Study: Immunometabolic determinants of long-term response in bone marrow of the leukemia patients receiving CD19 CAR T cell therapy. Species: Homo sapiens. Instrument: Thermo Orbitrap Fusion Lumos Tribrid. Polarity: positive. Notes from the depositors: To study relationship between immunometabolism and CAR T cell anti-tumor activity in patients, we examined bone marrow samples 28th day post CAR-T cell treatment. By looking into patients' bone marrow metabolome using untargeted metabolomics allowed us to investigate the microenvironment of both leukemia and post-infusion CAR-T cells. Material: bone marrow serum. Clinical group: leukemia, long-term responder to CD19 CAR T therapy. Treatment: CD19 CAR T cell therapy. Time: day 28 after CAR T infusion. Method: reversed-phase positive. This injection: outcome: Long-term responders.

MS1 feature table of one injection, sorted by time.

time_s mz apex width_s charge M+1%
606 350.157 1.7e6 3 - -
606 477.358 1.4e6 7 2 53
606 362.157 1.2e6 3 - -
606 936.682 7.6e5 8 1 67
606 253.105 7.6e5 5 - -
606 563.905 7.5e5 7 - -
606 468.845 6.6e5 4 - -
607 667.479 2.6e6 8 2 75
607 762.539 1.1e6 9 2 95
607 269.248 8.1e5 7 - -
607 101.509 2.2e6 5 - -
607 100.015 1.2e6 3 - -
608 429.373 7.1e5 16 - -
608 560.799 1.0e6 4 2 74
608 577.744 6.8e5 7 3 63
609 550.406 2.4e6 7 2 70
609 149.023 1.5e6 4 - -
609 368.425 1.4e6 2 - -
609 279.159 1.3e6 4 - -
609 746.563 1.2e6 7 1 47
609 601.759 9.8e5 4 - -
609 123.080 3.2e6 7 - -
609 572.300 3.0e6 4 - -
609 645.466 2.5e6 8 2 64
609 455.346 6.1e5 4 - -
610 100.513 3.1e6 6 - -
610 600.260 2.5e6 4 2 40
610 1087.670 2.1e6 3 1 72
610 352.095 1.6e6 4 - -
610 352.595 1.4e6 4 2 65
610 844.467 9.4e5 2 - -
610 526.329 7.5e5 7 - -
610 302.630 7.2e5 3 - -
610 646.265 6.2e5 4 - -
610 1063.670 5.6e5 3 - -
610 740.526 1.7e6 7 2 82
610 718.512 1.4e6 7 2 80
610 292.127 1.1e6 4 2 43
610 892.656 1.1e6 6 1 59
610 687.912 9.7e5 5 2 93
610 750.187 8.3e5 4 1 60
610 749.188 7.9e5 4 - -
610 679.914 7.7e5 3 2 51
610 687.410 6.1e5 7 - -
611 776.232 1.3e6 14 - -
611 646.469 8.7e5 7 - -
611 371.277 7.2e5 4 - -
611 109.515 6.3e5 40 - -
612 144.982 4.5e6 13 - -
612 623.453 2.2e6 7 2 71
612 349.295 2.0e6 6 1 22
612 366.321 1.8e6 5 1 19
612 217.105 1.1e6 11 - -
612 527.776 6.4e5 3 2 91
612 519.879 5.8e5 5 - -
612 283.225 5.8e5 7 - -
612 313.274 2.4e6 3 - -
612 276.622 2.2e6 3 2 31
612 528.392 2.1e6 7 2 57
612 261.243 1.5e6 6 - -
612 511.211 1.5e6 3 - -
612 436.282 8.5e5 2 - -
612 702.536 7.8e5 5 - -
612 394.353 7.5e5 4 - -
612 510.213 7.2e5 2 - -
613 480.308 2.7e6 3 - -
613 395.277 2.5e6 3 - -
613 792.061 6.9e5 5 - -
613 284.911 1.3e6 88 - -
614 697.002 1.6e6 5 - -
614 778.231 7.7e5 14 - -
614 209.013 7.7e5 50 - -
614 178.290 1.5e6 2 - -
614 777.233 8.4e5 16 - -
615 123.080 3.3e6 3 - -
615 122.096 1.7e6 54 - -
615 848.630 1.2e6 6 1 53
615 791.560 8.6e5 3 - -
615 337.274 7.6e5 8 - -
616 601.440 3.0e6 5 2 46
616 355.071 2.4e6 2 - -
616 696.500 1.5e6 8 1 36
616 770.048 7.0e5 7 - -
616 674.487 1.4e6 8 2 75
616 506.379 1.3e6 5 - -
616 560.299 8.7e5 5 - -
616 588.374 7.0e5 4 - -
617 355.284 4.0e6 3 1 27
617 395.277 2.3e6 2 - -
617 340.095 1.8e6 8 - -
617 112.520 1.3e6 8 - -
617 560.799 1.3e6 5 - -
617 390.321 1.1e6 4 - -
617 502.330 2.3e6 5 1 18
617 1068.131 1.3e6 3 2 93
617 1063.670 7.0e5 6 - -
617 688.414 6.1e5 4 2 112
617 530.295 5.7e5 3 - -
618 808.466 3.4e6 4 2 72
618 576.759 3.1e6 3 1 57
618 772.548 2.7e6 37 - -
618 785.588 2.4e6 82 1 40
618 340.594 2.3e6 6 - -
618 101.509 2.2e6 61 - -
618 579.427 1.9e6 7 2 56
618 622.265 1.8e6 6 - -
618 131.533 1.5e6 52 - -
618 703.575 1.5e6 75 - -
618 184.073 1.4e6 8 - -
618 808.584 1.2e6 30 - -
618 623.266 1.2e6 5 - -
618 726.187 9.9e5 8 1 63
618 240.100 9.7e5 8 - -
618 130.084 8.7e5 5 - -
618 769.547 8.6e5 6 - -
618 836.926 7.3e5 4 2 147
618 506.881 7.0e5 8 - -
618 645.245 6.1e5 8 - -
618 178.287 5.2e6 2 - -
618 113.017 2.3e6 4 - -
618 675.912 2.2e6 4 2 58
618 807.966 1.6e6 3 - -
618 675.411 1.6e6 5 - -
618 842.590 1.1e6 9 - -
618 101.012 1.1e6 12 - -
618 813.684 1.1e6 43 - -
618 287.634 1.0e6 4 - -
618 290.630 9.9e5 5 - -
618 935.577 9.4e5 4 2 98
618 624.260 8.5e5 5 - -
618 120.025 8.3e5 3 - -
618 338.165 7.1e5 6 - -
618 820.546 6.8e5 6 - -
618 483.248 6.7e5 5 - -
618 112.518 6.3e5 6 - -
619 667.915 1.0e6 7 2 84
619 280.127 7.3e5 6 - -
619 613.234 6.1e5 8 - -
619 108.517 1.2e6 30 - -
619 341.094 1.2e6 8 - -
619 725.188 8.8e5 6 - -
619 339.596 8.7e5 3 - -
620 782.569 4.6e6 82 - -
620 530.324 4.3e6 3 1 37
620 652.474 1.3e6 8 2 80
620 747.534 1.2e6 6 2 64
620 484.366 1.1e6 6 - -
620 814.687 7.1e5 11 - -
620 766.529 6.7e5 7 - -
620 419.241 6.2e5 8 - -
620 556.743 6.1e5 3 - -
621 123.080 3.5e6 8 - -
621 269.117 2.5e6 3 2 28
621 537.227 2.0e6 3 - -
621 339.289 1.9e6 7 1 29
621 528.784 1.6e6 3 2 85
621 536.228 1.4e6 3 - -
621 528.283 1.2e6 3 - -
621 999.640 9.4e5 3 - -
621 726.023 7.5e5 9 - -
621 804.603 7.2e5 6 - -
621 391.284 6.0e5 32 - -
621 227.201 2.2e6 2 - -
621 268.618 1.5e6 3 - -
621 462.298 8.4e5 3 - -
621 722.503 8.4e5 11 1 48
621 314.141 6.1e5 4 - -
622 178.287 3.1e6 3 - -
622 512.504 1.4e6 3 - -
622 557.413 1.2e6 7 2 81
622 313.642 7.9e5 3 - -
622 420.748 7.1e5 6 - -
622 463.342 5.9e5 23 - -
622 115.964 3.9e6 6 - -
622 255.084 2.8e6 3 - -
622 678.478 1.3e6 3 1 54
622 802.587 1.1e6 65 - -
622 630.461 1.0e6 8 - -
622 777.574 7.9e5 25 - -
622 805.556 6.0e5 17 - -
623 141.994 2.4e6 31 - -
623 634.452 1.3e6 3 - -
623 757.557 3.2e6 29 - -
623 773.551 1.3e6 39 - -
623 590.426 1.3e6 3 1 44
623 419.749 6.1e5 12 2 86
624 822.564 5.0e6 44 - -
624 783.572 2.8e6 42 - -
624 546.400 1.7e6 3 - -
624 406.741 1.6e6 22 - -
624 725.521 1.0e6 7 - -
624 704.010 8.7e5 7 - -
624 877.487 7.8e5 33 - -
624 630.962 7.3e5 8 - -
624 809.588 6.5e5 33 - -
624 761.580 5.6e5 10 - -
625 166.989 1.3e6 45 - -
625 535.400 1.1e6 6 - -
625 384.347 9.5e5 6 - -
625 502.374 7.9e5 6 - -
625 553.187 5.9e5 7 - -
625 115.964 3.8e6 12 - -
625 178.289 2.7e6 8 - -
625 403.136 1.3e6 3 - -
625 405.152 8.5e5 3 - -
625 474.074 7.1e5 2 - -
625 458.348 7.0e5 4 - -
626 113.017 2.5e6 4 - -
626 407.241 2.0e6 29 2 59
626 112.520 1.3e6 8 - -
626 703.507 9.0e5 7 - -
626 438.298 4.1e6 3 1 27
626 760.576 2.2e6 58 - -
626 521.420 2.1e6 2 - -
626 608.448 1.1e6 7 2 74
627 228.232 3.8e6 3 1 12
627 123.080 3.4e6 4 - -
627 333.914 1.0e6 24 - -
627 291.890 7.5e5 39 - -
627 550.318 7.1e5 12 - -
627 550.815 1.1e6 9 2 74
627 380.301 9.2e5 6 - -
628 478.329 1.5e6 40 - -
628 101.011 1.1e6 5 - -
628 311.163 2.1e6 8 - -
628 688.520 8.6e5 3 - -
629 637.494 2.6e6 2 - -
629 320.168 1.4e6 17 2 31
629 681.495 9.4e5 7 - -
630 165.991 1.3e6 61 - -
630 293.886 1.3e6 21 - -
630 553.332 9.4e5 11 - -
630 732.552 7.9e5 21 - -
630 286.907 6.6e5 19 - -
630 307.915 6.1e5 18 - -
630 784.584 4.8e6 86 - -
630 123.080 3.9e6 3 - -
630 644.495 1.1e6 5 1 44
630 677.927 6.4e5 20 2 80
631 311.662 3.5e6 16 2 45
631 178.288 2.7e6 5 - -
631 207.017 1.8e6 85 - -
631 294.883 7.2e5 21 - -
631 627.295 1.7e6 18 - -
631 586.434 8.1e5 9 - -
632 556.442 2.1e6 4 1 25
632 552.831 8.6e5 8 - -
632 167.986 6.4e5 60 - -
632 512.415 2.1e6 4 1 25
632 468.389 1.9e6 6 - -
632 600.468 1.6e6 5 1 36
632 114.017 8.1e5 53 - -
633 526.377 4.4e6 18 - -
633 823.567 2.7e6 44 - -
633 626.296 8.7e5 15 - -
633 628.296 7.4e5 9 - -
633 581.290 6.7e5 12 - -
633 659.482 6.1e5 8 2 74
633 190.999 5.3e6 3 - -
633 331.712 5.2e6 2 - -
633 221.616 4.8e6 3 - -
633 123.080 4.1e6 4 - -
633 442.272 3.8e6 3 2 71
633 331.213 3.1e6 2 - -
633 441.772 3.0e6 3 - -
633 222.114 2.3e6 3 - -
633 228.232 2.3e6 3 - -
633 190.001 2.3e6 3 - -
633 285.243 2.1e6 2 - -
633 211.206 1.8e6 2 - -
633 508.101 1.4e6 3 - -
633 567.368 1.2e6 2 2 74
633 440.256 1.1e6 2 2 83
633 549.128 1.1e6 3 - -
633 559.370 9.6e5 3 - -
633 101.012 8.9e5 8 - -
633 566.868 8.9e5 3 - -
633 191.996 8.9e5 3 - -
633 401.198 6.7e5 2 - -
633 532.311 6.3e5 11 - -
633 241.630 6.0e5 3 - -
634 470.730 8.6e5 3 - -
634 469.392 6.7e5 9 - -
634 141.989 6.6e5 64 - -
634 397.331 9.6e5 3 - -
634 442.389 9.2e5 6 - -
634 465.357 8.8e5 10 - -
635 540.535 1.8e6 2 - -
635 424.364 1.7e6 5 1 22
635 394.316 9.9e5 13 - -
635 132.531 7.1e5 44 - -
635 527.380 5.8e5 26 - -
636 334.912 2.0e6 22 - -
636 464.314 1.4e6 5 - -
636 350.290 1.3e6 5 - -
636 291.890 7.4e5 6 - -
636 506.360 6.2e5 12 - -
637 123.080 4.2e6 3 - -
637 122.096 2.7e6 21 - -
637 113.017 2.4e6 19 - -
637 292.888 1.6e6 23 - -
637 509.339 7.5e5 13 - -
637 363.123 6.9e5 3 - -
638 556.442 1.6e6 3 1 44
638 575.324 1.2e6 2 - -
638 501.394 1.1e6 2 - -
638 178.287 1.7e6 4 - -
639 679.448 7.6e5 9 1 68
640 848.578 5.9e5 16 - -
640 508.340 2.0e6 13 - -
640 475.378 6.8e5 15 - -
641 570.355 3.9e6 9 1 31
641 319.284 2.8e6 3 - -
641 336.311 2.7e6 3 1 20
641 380.337 1.4e6 4 - -
641 297.083 1.3e6 2 - -
641 299.062 9.7e5 3 - -
641 363.311 8.9e5 3 - -
641 389.341 6.9e5 3 - -
641 463.131 2.1e6 2 - -
641 371.101 1.9e6 3 - -
641 364.342 1.5e6 3 - -
641 223.064 1.4e6 2 - -
641 355.070 1.1e6 2 - -
641 445.120 1.1e6 3 - -
641 341.266 1.1e6 3 - -
641 525.107 1.1e6 4 - -
641 339.143 6.5e5 3 - -
642 337.147 4.1e6 4 - -
642 717.298 1.7e6 2 - -
642 467.373 1.7e6 4 - -
642 716.299 1.4e6 2 - -
642 526.105 1.4e6 5 1 43
642 489.355 1.2e6 3 - -
642 449.363 9.1e5 5 - -
642 436.075 7.5e5 4 - -
642 484.399 7.2e5 10 - -
642 409.220 5.9e5 8 - -
643 447.347 7.7e5 25 - -
644 123.080 4.7e6 8 - -
644 117.970 7.2e5 54 - -
644 719.499 6.5e5 11 - -
644 502.301 5.6e5 8 - -
644 736.507 7.6e5 4 - -
645 493.388 7.7e5 15 - -
645 702.536 1.7e6 4 1 59
645 746.563 1.2e6 4 - -
645 302.141 1.0e6 13 - -
646 658.510 2.5e6 5 1 45
646 352.321 1.7e6 4 - -
646 707.489 6.7e5 7 - -
646 509.382 6.0e5 2 - -
647 263.237 4.4e6 2 1 16
647 206.106 4.3e6 3 - -
647 614.484 4.1e6 4 1 34
647 206.605 3.9e6 3 - -
647 383.244 3.0e6 2 - -
647 190.999 2.7e6 3 - -
647 226.619 2.1e6 2 - -
647 412.202 1.8e6 2 - -
647 560.133 1.6e6 2 - -
647 411.203 1.4e6 3 - -
647 355.284 9.0e5 3 - -
647 479.280 8.4e5 2 - -
647 512.432 7.8e5 23 - -
648 570.457 5.1e6 4 1 34
648 178.288 3.4e6 2 - -
648 710.494 6.4e5 4 - -
648 386.165 2.7e6 3 - -
648 385.167 2.1e6 2 - -
648 804.553 1.3e6 19 1 54
648 777.537 7.6e5 10 - -
648 384.311 7.5e5 3 - -
648 302.641 7.0e5 11 - -
648 736.508 6.7e5 3 - -
648 507.366 6.3e5 27 - -
649 526.431 4.5e6 5 1 39
649 456.405 9.8e5 6 - -
649 730.907 6.1e5 4 - -
649 177.127 5.8e5 13 - -
650 654.332 5.0e6 3 1 36
650 659.287 1.7e6 2 - -
650 603.273 1.3e6 8 - -
650 379.321 1.1e6 5 - -
650 112.519 1.0e6 4 - -
650 776.786 7.7e5 14 - -
650 518.332 6.7e5 19 - -
650 433.331 6.4e5 6 - -
650 833.242 6.2e5 7 - -
650 367.189 2.9e6 3 - -
650 548.361 1.7e6 15 - -
650 369.186 1.1e6 3 - -
650 516.117 6.3e5 2 - -
651 517.116 8.9e5 2 - -
652 482.405 5.1e6 6 1 28
652 123.080 5.1e6 6 - -
652 810.599 8.8e5 28 - -
652 509.382 7.3e5 3 - -
652 239.149 5.8e5 22 - -
652 438.379 4.1e6 6 1 27
